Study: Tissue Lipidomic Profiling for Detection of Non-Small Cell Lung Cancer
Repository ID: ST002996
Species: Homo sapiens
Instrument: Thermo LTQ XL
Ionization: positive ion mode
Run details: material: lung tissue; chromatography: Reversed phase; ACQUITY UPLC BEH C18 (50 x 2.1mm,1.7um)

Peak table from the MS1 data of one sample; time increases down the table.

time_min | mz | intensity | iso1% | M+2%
13.39 | 744.544 | 3.3e6 | - | -
13.47 | 649.624 | 3.2e6 | - | -
13.49 | 800.642 | 4.1e6 | - | -
13.49 | 850.658 | 3.1e6 | - | -
13.51 | 768.544 | 4.2e6 | - | -
13.56 | 590.580 | 3.4e6 | - | -
13.58 | 747.598 | 3.5e6 | - | -
13.60 | 720.580 | 4.3e6 | - | -
13.62 | 796.612 | 3.7e6 | - | -
13.67 | 702.534 | 4.4e6 | - | -
13.67 | 733.584 | 2.7e6 | - | -
13.69 | 605.543 | 3.5e6 | - | -
13.80 | 185.054 | 3.9e6 | - | -
13.80 | 203.918 | 3.4e6 | - | -
13.82 | 121.122 | 4.3e6 | - | -
13.84 | 674.635 | 4.3e6 | - | -
13.92 | 760.634 | 4.3e6 | - | -
13.92 | 828.637 | 4.0e6 | - | -
13.92 | 791.551 | 2.9e6 | - | -
13.96 | 102.091 | 2.2e6 | - | -
14.09 | 832.692 | 2.9e6 | - | -
14.14 | 124.999 | 2.2e6 | - | -
14.18 | 119.106 | 2.2e6 | - | -
14.30 | 121.123 | 5.1e6 | - | -
14.31 | 614.615 | 2.1e6 | - | -
14.35 | 575.497 | 4.2e6 | - | -
14.35 | 282.277 | 3.8e6 | - | -
14.37 | 982.267 | 3.9e6 | - | -
14.46 | 880.707 | 2.8e6 | - | -
14.46 | 102.127 | 2.3e6 | - | -
14.48 | 734.564 | 3.3e6 | - | -
14.57 | 367.333 | 3.8e6 | - | -
14.63 | 1056.287 | 3.6e6 | - | -
14.65 | 603.531 | 4.0e6 | - | -
14.65 | 369.349 | 3.0e6 | - | -
14.73 | 874.718 | 3.1e6 | - | -
14.73 | 102.128 | 2.9e6 | - | -
14.73 | 802.682 | 2.6e6 | - | -
14.80 | 406.326 | 3.6e6 | - | -
14.86 | 385.348 | 3.7e6 | - | -
14.92 | 1023.880 | 4.5e6 | 66 | -
14.92 | 274.272 | 2.5e6 | - | -
14.98 | 829.708 | 2.5e6 | - | -
15.00 | 184.072 | 3.9e6 | - | -
15.04 | 633.632 | 4.9e6 | - | -
15.12 | 121.124 | 3.2e6 | - | -
15.12 | 969.827 | 2.6e6 | - | -
15.16 | 901.718 | 3.2e6 | - | -
15.16 | 102.305 | 2.1e6 | - | -
15.24 | 1092.922 | 3.4e6 | - | -
15.26 | 858.747 | 4.9e6 | - | -
15.26 | 884.763 | 4.8e6 | - | -
15.46 | 119.106 | 2.6e6 | - | -
15.48 | 627.528 | 3.3e6 | - | -
15.50 | 102.127 | 3.2e6 | - | -
15.56 | 834.746 | 4.4e6 | - | -
15.58 | 976.822 | 3.9e6 | - | -
15.60 | 102.753 | 2.4e6 | - | -
15.66 | 100.198 | 4.9e6 | - | -
15.68 | 796.729 | 4.4e6 | - | -
15.74 | 100.198 | 4.1e6 | - | -
15.80 | 1078.926 | 4.0e6 | - | -
15.84 | 978.837 | 3.7e6 | - | -
15.92 | 228.194 | 2.9e6 | - | -
15.92 | 102.977 | 1.9e6 | - | -
15.96 | 551.498 | 4.3e6 | - | -
15.98 | 100.422 | 4.4e6 | - | -
15.98 | 370.351 | 3.4e6 | - | -
16.00 | 1079.935 | 3.4e6 | 70 | -
16.04 | 908.766 | 4.7e6 | - | -
16.08 | 600.503 | 4.2e6 | - | -
16.08 | 100.311 | 3.1e6 | - | -
16.24 | 883.765 | 4.9e6 | - | -
16.32 | 663.449 | 4.1e6 | - | -
16.32 | 502.290 | 4.1e6 | - | -
16.50 | 119.106 | 3.7e6 | - | -
16.54 | 932.858 | 4.6e6 | - | -
16.60 | 282.278 | 2.0e6 | - | -
16.83 | 256.262 | 1.9e6 | - | -
16.87 | 368.424 | 2.5e6 | - | -
16.93 | 101.096 | 1.8e6 | - | -
16.99 | 282.278 | 2.2e6 | - | -
17.01 | 358.367 | 2.1e6 | - | -
17.09 | 415.210 | 3.7e6 | - | -
17.11 | 104.115 | 2.4e6 | - | -
17.19 | 116.143 | 3.5e6 | - | -
17.19 | 256.263 | 3.5e6 | - | -
17.37 | 101.096 | 1.6e6 | - | -
17.43 | 130.159 | 2.5e6 | - | -
17.63 | 368.424 | 2.3e6 | - | -
17.75 | 443.394 | 2.8e6 | - | -
17.87 | 114.091 | 2.0e6 | - | -
